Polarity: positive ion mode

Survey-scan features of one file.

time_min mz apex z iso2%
4.31 987.994 3.2e4 1 -
4.31 987.747 2.9e4 2 -
4.32 261.107 6.8e4 - -
4.35 199.180 4.3e5 1 -
4.35 221.163 4.9e4 - -
4.40 261.110 2.1e5 1 1
4.51 214.918 1.0e6 1 -
4.51 84.959 9.0e5 - -
4.51 186.923 2.1e5 - -
4.51 344.878 1.9e5 - -
4.51 232.929 9.6e4 - -
4.51 279.094 4.9e4 - -
4.51 298.043 4.4e4 - -
4.51 362.887 2.8e4 - -
4.51 241.979 2.5e4 - -
4.51 88.951 2.4e4 - -
4.66 158.154 1.2e5 1 -
4.71 225.195 4.8e4 1 -
4.73 292.150 2.0e4 - -
4.75 158.026 2.8e4 - -
4.86 309.131 5.1e4 1 -
4.89 274.273 3.7e5 1 1
4.90 299.183 3.4e4 1 -
4.92 230.246 3.5e4 1 -
4.94 142.976 3.7e4 - -
4.94 130.966 3.1e4 - -
4.95 290.270 9.3e4 1 2
5.01 214.918 9.9e5 1 -
5.01 84.959 8.9e5 - -
5.01 344.877 1.8e5 - -
5.01 232.929 9.2e4 - -
5.01 279.094 5.2e4 - -
5.01 298.043 3.8e4 - -
5.01 88.952 2.5e4 - -
5.02 414.299 2.2e4 1 4
5.02 125.987 1.8e5 - -
5.06 200.236 7.5e4 1 -
5.08 288.287 1.9e4 1 -
5.11 215.158 3.5e5 1 3
5.11 491.229 2.3e5 1 48
5.11 535.205 5.9e4 1 106
5.11 242.285 2.1e5 1 -
5.15 214.252 2.8e4 - -
5.21 230.246 2.5e4 - -
5.32 280.263 2.9e4 1 -
5.32 387.322 5.2e4 1 -
5.32 174.127 2.6e4 1 -
5.42 437.192 2.0e4 1 5
5.43 429.367 2.2e4 1 -
5.45 475.221 1.1e5 1 8
5.45 238.109 2.2e4 2 -
5.45 459.247 5.0e5 1 2
5.45 459.464 2.1e4 - -
5.47 413.337 6.6e4 1 3
5.49 302.305 3.4e4 1 -
5.51 214.918 1.0e6 1 -
5.51 84.959 8.5e5 - -
5.51 186.923 2.0e5 - -
5.51 344.877 1.8e5 - -
5.51 232.928 9.6e4 - -
5.51 279.095 5.1e4 1 -
5.51 298.043 3.4e4 - -
5.51 362.887 2.8e4 - -
5.51 88.951 2.2e4 - -
5.54 272.203 3.1e4 - -
5.61 354.284 8.6e4 1 2
5.61 359.239 7.3e4 1 3
5.62 337.105 1.1e5 1 -
5.64 263.201 4.1e4 1 -
5.71 282.281 7.1e4 - -
5.73 149.060 2.4e4 1 -
5.74 289.143 1.9e5 1 2
5.83 255.193 8.0e4 1 -
5.84 299.218 1.1e5 1 3
6.01 214.918 9.6e5 1 -
6.01 84.959 8.2e5 - -
6.01 344.878 1.7e5 1 -
6.01 232.928 8.9e4 - -
6.01 298.042 2.9e4 - -
6.01 88.952 2.2e4 - -
6.02 214.090 5.1e4 1 5
6.05 81.521 2.4e4 - -
6.15 279.233 6.1e4 1 2
6.23 478.321 8.5e4 1 5
6.23 303.231 6.4e4 1 -
6.26 752.512 5.7e4 1 8
6.27 269.210 2.0e5 1 1
6.27 313.236 2.8e5 1 1
6.28 357.261 4.0e4 1 -
6.28 708.487 1.5e5 1 6
6.28 713.442 3.1e4 1 8
6.28 335.279 2.1e4 - -
6.30 664.462 2.6e5 1 6
6.30 669.418 5.1e4 1 6
6.31 496.339 1.2e5 1 3
6.31 104.107 2.5e4 1 -
6.31 267.648 2.2e4 2 -
6.32 620.435 3.9e5 1 4
6.32 625.389 8.0e4 1 5
6.33 576.409 4.3e5 1 4
6.33 581.366 1.0e5 1 5
6.35 537.340 1.4e5 1 4
6.35 400.341 3.7e4 1 -
6.35 532.384 3.8e5 1 4
6.35 515.356 2.0e4 - -
6.36 488.357 2.4e5 1 3
6.36 493.312 1.9e5 1 4
6.36 471.330 2.6e4 - -
6.36 516.385 2.1e4 1 -
6.37 421.233 5.1e4 1 3
6.37 472.361 3.0e4 1 4
6.37 449.288 1.9e5 1 3
6.37 444.332 1.1e5 1 3
6.37 427.306 3.3e4 - -
6.38 405.261 2.1e5 1 2
6.38 361.235 1.5e5 1 -
6.38 428.333 2.4e4 1 -
6.38 317.208 2.5e4 1 -
6.38 383.280 2.3e4 - -
6.45 426.359 4.7e4 1 -
6.47 522.355 2.9e4 1 -
6.47 438.297 4.5e5 1 3
6.47 460.280 3.2e4 1 7
6.47 238.627 3.1e4 - -
6.48 482.361 1.3e5 1 3
6.48 260.658 2.5e4 2 -
6.49 104.108 4.8e4 1 -
6.49 259.651 3.0e4 2 -
6.50 480.346 2.0e5 1 -
6.51 214.918 9.7e5 - -
6.51 84.959 8.1e5 - -
6.51 232.928 9.7e4 - -
6.51 298.043 3.3e4 - -
6.51 88.952 2.0e4 - -
6.55 383.205 1.7e5 1 2
6.56 411.093 3.1e4 1 22
6.61 464.311 8.2e4 1 -
6.63 508.376 1.6e5 1 4
6.63 104.107 3.1e4 1 -
6.64 506.360 2.0e4 - -
6.70 327.252 1.9e5 1 2
6.70 283.223 1.5e5 1 -
6.70 371.276 2.8e4 1 3
6.72 228.233 2.6e4 - -
6.73 452.313 2.0e4 1 -
6.86 346.273 3.2e4 1 -
6.86 370.271 2.6e4 1 5
6.86 324.290 2.3e4 1 3
6.96 309.203 2.2e4 1 -
7.00 425.215 2.6e5 1 2
7.01 214.918 9.4e5 - -
7.01 84.959 7.6e5 - -
7.01 344.878 1.7e5 - -
7.01 279.094 5.9e4 - -
7.05 524.371 5.7e4 1 4
7.20 341.178 2.8e4 1 -
7.21 303.231 7.7e4 1 -
7.22 466.328 1.2e5 1 6
7.25 510.392 2.1e4 1 6
7.26 485.112 4.4e4 1 24
7.37 326.305 2.5e4 1 -
7.46 367.194 1.1e5 1 3
7.46 311.236 4.3e4 1 3
7.46 329.246 5.6e5 1 2
7.46 373.210 5.2e4 1 3
7.46 385.167 4.9e4 1 37
7.51 214.918 9.8e5 - -
7.51 84.959 7.6e5 - -
7.54 237.222 3.5e4 - -
7.55 735.395 5.0e5 1 12
7.55 742.501 2.5e5 1 7
7.56 714.469 2.1e5 1 7
7.56 473.191 1.5e5 1 3
7.56 307.127 4.9e4 - -
7.57 719.425 3.3e6 1 9
7.57 719.696 1.7e5 1 3
7.57 719.910 6.2e4 1 -
7.57 719.801 5.8e4 - -
7.57 720.042 4.3e4 1 -
7.57 741.403 1.1e5 - -
7.58 327.215 3.0e4 1 -
7.58 287.236 3.3e5 1 2
7.58 349.211 2.9e5 1 1
7.58 343.196 1.8e5 1 2
7.58 361.166 1.8e5 1 33
7.58 269.227 1.0e5 - -
7.58 717.408 8.1e4 1 -
7.58 782.564 8.1e4 1 9
7.58 305.564 6.1e4 - -
7.58 221.154 5.8e4 1 -
7.58 760.582 3.5e4 1 -
7.58 235.169 3.0e4 1 -
7.58 359.165 2.7e4 1 -
7.58 118.065 2.6e4 - -
7.58 669.415 2.2e4 1 11
7.58 306.571 2.1e4 - -
7.58 687.388 2.0e4 1 43
7.59 305.248 2.7e6 1 2
7.59 808.580 2.9e4 1 19
7.59 270.279 2.9e4 1 -
7.59 675.432 2.6e4 1 8
7.60 368.424 5.6e4 1 3
7.61 282.281 4.3e4 - -
7.62 425.286 2.1e4 - -
7.65 331.262 3.1e5 1 2
7.65 387.182 2.6e4 1 37
7.65 369.208 2.1e4 1 -
7.67 375.225 6.0e4 1 -
7.68 263.237 4.8e5 1 1
7.68 782.565 1.5e5 1 9
7.68 245.227 1.2e5 1 -
7.68 319.196 3.0e4 1 -
7.69 337.168 1.6e5 1 33
7.69 325.212 5.9e4 1 -
7.69 808.581 5.1e4 1 19
7.69 281.247 3.4e4 - -
7.69 393.200 2.7e4 1 -
7.69 768.584 2.5e4 1 15
7.69 335.165 2.4e4 1 -
7.79 282.219 2.5e4 1 -
7.80 512.504 3.7e4 1 6
7.81 331.262 4.4e4 1 -
7.81 375.226 3.1e4 1 -
7.83 198.185 8.2e4 - -
7.84 307.264 1.3e5 1 2
7.85 363.182 4.1e4 1 37
7.85 351.225 2.5e4 - -
7.88 98.960 2.0e4 - -
7.89 90.506 4.6e4 - -
7.90 141.983 4.0e4 - -
7.90 139.987 1.2e5 - -
8.01 385.170 7.9e4 - -
8.01 279.093 5.4e4 1 -
8.01 125.985 2.9e4 - -
8.01 284.293 2.0e4 - -
8.01 332.333 2.0e4 - -
8.01 333.277 7.4e4 1 3
8.01 377.241 5.9e4 1 -
8.02 406.328 3.3e5 1 2
8.02 338.342 1.1e5 1 2
8.02 389.200 3.2e4 - -
8.02 540.535 3.7e4 1 7
8.09 395.218 1.9e4 1 37
8.13 537.338 3.8e4 1 -
8.13 581.365 2.7e4 1 7
8.14 782.565 2.4e5 1 -
8.14 808.582 8.5e4 1 17
8.14 493.313 4.9e4 1 5
8.14 768.586 4.5e4 1 13
8.14 361.235 2.8e4 1 -
8.14 380.208 2.0e4 1 37
8.14 449.286 5.0e4 1 -
8.14 413.266 3.9e4 1 -
8.15 265.253 2.6e4 1 -
8.15 197.172 2.6e4 - -
8.19 196.168 2.3e5 - -
8.21 310.309 3.0e4 1 -
8.22 284.292 3.8e4 1 -
8.22 194.153 2.1e4 - -
8.39 234.037 2.0e4 - -
8.48 688.532 2.2e4 1 8
8.50 644.508 2.4e4 1 11
8.50 649.463 2.1e4 1 8
8.51 284.296 2.1e4 1 -
8.51 605.437 4.2e4 1 6
8.51 600.482 2.5e4 1 7
8.52 517.386 5.8e4 1 5
8.52 561.412 5.5e4 1 6
8.52 556.455 2.0e4 1 7
8.52 473.359 3.1e4 1 4
8.53 234.040 2.3e4 - -
8.59 413.266 1.3e6 1 2
8.59 391.283 7.3e4 1 9
8.59 413.474 5.4e4 1 -
8.75 338.342 1.5e5 1 2
9.30 149.931 3.0e4 1 -
9.50 398.196 4.6e4 - -
9.50 209.201 2.1e4 - -
9.52 147.931 3.2e4 - -
9.73 217.104 1.9e4 - -
10.00 279.093 5.1e4 1 -
10.03 217.104 2.0e4 - -
10.05 217.107 2.1e4 - -
10.17 217.104 2.0e4 - -
10.19 429.372 3.3e4 - -
10.50 123.091 2.0e4 - -
10.50 279.093 4.8e4 1 -
10.51 138.103 2.2e4 - -
10.51 111.092 3.5e4 1 -
10.51 166.107 2.1e4 - -
10.52 124.088 8.0e5 - -
10.53 125.087 5.0e4 - -
10.53 118.123 3.5e4 - -
10.56 102.128 5.2e4 1 -
10.58 144.984 2.2e6 - -
10.58 103.956 1.2e6 1 44
10.58 146.982 9.6e5 1 -
10.58 145.984 6.7e4 - -
10.58 106.059 2.8e4 - -
10.58 361.235 2.7e4 - -
10.58 359.239 2.2e4 1 -
10.58 493.314 1.1e5 1 -
10.58 449.286 1.0e5 1 -
10.58 537.337 9.5e4 1 4
10.58 405.261 7.6e4 1 -
10.58 581.365 7.3e4 1 5
10.58 413.266 4.0e4 - -
10.58 669.412 2.0e4 1 -
10.59 625.389 4.8e4 1 6
10.59 165.113 3.9e4 - -
10.59 247.167 3.2e5 - -
10.59 349.183 1.9e5 1 -
10.59 305.158 1.3e5 1 -
10.59 261.130 1.3e5 1 -
10.59 878.582 6.0e4 - -
10.59 309.089 5.6e4 1 40
10.59 393.208 5.2e4 - -
10.59 850.550 5.0e4 - -
10.59 432.167 4.1e4 - -
10.59 217.107 3.7e4 - -
10.59 110.071 2.6e4 - -
10.59 148.086 2.0e4 - -
10.60 810.596 4.8e5 1 9
10.60 782.564 4.4e5 1 8
10.60 230.141 1.2e5 - -
10.60 794.601 5.3e4 1 -
10.60 835.660 4.4e4 - -
10.60 437.234 4.1e4 - -
10.60 780.553 4.1e4 1 -
10.60 798.539 2.3e4 - -
10.60 826.566 2.2e4 - -
10.60 163.098 2.0e4 1 -
10.60 344.302 2.0e4 - -
10.60 756.543 1.9e4 - -
10.60 214.918 6.3e5 1 -
10.60 788.612 3.1e5 1 8
10.60 786.597 1.3e5 1 -
10.60 746.602 1.3e5 1 13
10.60 808.576 1.0e5 1 -
10.60 344.873 7.8e4 - -
10.60 232.927 7.0e4 - -
10.60 198.940 6.9e4 - -
10.60 768.581 6.5e4 1 -
10.60 273.917 5.6e4 - -
10.60 772.614 4.7e4 1 59
10.60 474.833 4.6e4 - -
10.60 494.810 4.0e4 - -
10.60 814.634 3.7e4 1 -
10.60 758.563 3.4e4 - -
10.60 385.901 3.2e4 - -
10.60 240.968 2.2e4 - -
10.60 223.990 2.1e4 - -
10.60 362.884 2.0e4 - -
10.60 328.898 2.0e4 - -
10.61 139.990 6.3e5 1 33
10.61 760.580 2.8e5 1 8
10.61 98.962 1.2e5 1 37
10.61 413.787 7.9e4 2 -
10.61 399.770 7.4e4 2 -
10.61 247.894 5.8e4 1 -
10.61 813.679 4.3e4 - -
10.61 506.361 3.6e4 1 -
10.61 412.777 3.5e4 2 -
10.61 112.978 3.4e4 - -
10.61 478.329 3.4e4 1 -
10.61 405.790 2.8e4 - -
10.61 143.981 2.6e4 - -
10.61 504.343 2.1e4 1 -
10.61 165.988 6.6e4 - -
10.61 271.916 5.9e4 - -
10.61 230.889 5.7e4 - -
10.62 137.987 7.7e4 1 -
10.62 90.507 4.9e4 - -
10.62 163.991 2.8e4 - -
10.62 124.956 2.1e4 - -
10.62 91.505 2.1e4 - -
10.62 96.962 5.4e4 - -
10.62 81.522 3.9e4 - -
10.63 111.983 2.2e4 - -
10.63 115.964 2.1e4 - -
10.63 174.954 3.1e4 - -
10.63 225.911 3.0e4 1 -
10.63 241.884 2.9e4 - -
10.64 172.957 5.5e4 - -
10.64 131.930 3.1e4 - -
10.64 142.977 5.5e4 - -
10.64 89.508 5.2e4 - -
10.64 184.002 2.3e4 - -
10.65 128.951 2.7e5 - -
10.66 169.978 3.9e4 - -
10.67 158.962 9.7e4 - -
10.69 125.987 2.6e5 - -
10.69 219.899 3.6e4 - -
10.69 112.957 3.0e4 - -
10.69 167.013 2.6e4 - -
10.69 97.992 7.6e4 - -
10.70 260.925 2.7e4 - -
10.70 130.967 3.6e5 1 1
10.71 208.944 3.4e4 - -
10.88 154.991 8.1e4 - -
